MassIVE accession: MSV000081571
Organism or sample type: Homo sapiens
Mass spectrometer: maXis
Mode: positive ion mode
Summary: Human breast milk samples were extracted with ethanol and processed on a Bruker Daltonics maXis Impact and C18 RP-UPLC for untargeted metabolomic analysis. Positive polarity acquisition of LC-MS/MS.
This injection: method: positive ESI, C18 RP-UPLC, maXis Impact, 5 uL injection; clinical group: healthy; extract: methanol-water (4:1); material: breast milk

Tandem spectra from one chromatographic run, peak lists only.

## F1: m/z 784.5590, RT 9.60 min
Ion m/z  I(rel)
86.097  2
104.105  2
115.071  2
117.090  3
125.000  4
157.122  2
175.132  3
184.073  100
185.074  4
233.178  4
341.315  2
389.242  2
447.288  5
448.285  2
487.323  2
505.340  3
506.333  2
563.375  4
603.531  8
619.410  2
621.421  3
737.496  2

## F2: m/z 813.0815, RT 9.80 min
Ion m/z  I(rel)
87.044  2
117.091  7
124.995  2
157.125  2
175.131  4
184.073  100
186.124  2
207.999  2
233.176  6
255.154  2
291.216  2
371.236  2
389.250  9
447.291  8
505.336  4
563.382  3
564.384  2
621.408  3
622.418  3
670.490  2
679.461  7
795.541  5

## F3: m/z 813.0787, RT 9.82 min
Ion m/z  I(rel)
117.093  4
125.000  3
131.084  2
184.073  100
185.076  6
255.154  3
291.216  2
313.195  2
331.204  2
389.251  3
390.263  2
425.311  2
447.288  5
448.309  3
505.328  4
506.334  3
619.392  2
621.415  7
679.463  5
681.459  2
737.506  4
795.538  2

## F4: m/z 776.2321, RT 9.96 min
Ion m/z  I(rel)
167.053  11
223.063  21
225.044  13
281.049  12
285.009  17
286.009  7
299.062  55
300.064  13
303.020  11
341.019  13
355.069  100
356.070  31
357.071  12
359.028  48
360.030  10
361.023  7
371.101  17
372.101  7
373.083  14
415.042  10
429.092  21
445.124  7

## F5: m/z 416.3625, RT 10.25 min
Ion m/z  I(rel)
107.047  4
116.063  2
122.072  5
123.077  5
135.084  2
137.059  3
150.066  19
151.075  100
152.078  15
159.076  2
162.068  2
164.092  2
165.086  4
175.072  4
177.091  7
191.106  18
192.116  5
205.127  7
209.014  2
219.132  2
315.125  2
416.366  21

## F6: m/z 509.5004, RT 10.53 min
Ion m/z  I(rel)
209.083  9
226.891  9
253.266  9
254.249  69
255.249  22
282.276  100
283.277  11
289.789  9
318.801  24
319.800  13
327.336  9
336.804  18
354.822  9
363.785  30
381.799  32
397.792  11
408.788  18
426.793  20
454.790  9
489.804  18
506.468  11
507.324  9

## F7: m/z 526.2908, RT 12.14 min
Ion m/z  I(rel)
95.092  8
105.070  8
120.967  9
121.125  9
164.012  14
182.894  8
184.888  100
185.889  13
252.877  68
253.873  6
264.917  6
268.056  10
270.052  6
293.904  8
320.863  22
321.867  8
324.783  7
362.277  9
383.254  10
385.276  21
453.136  6
524.273  8
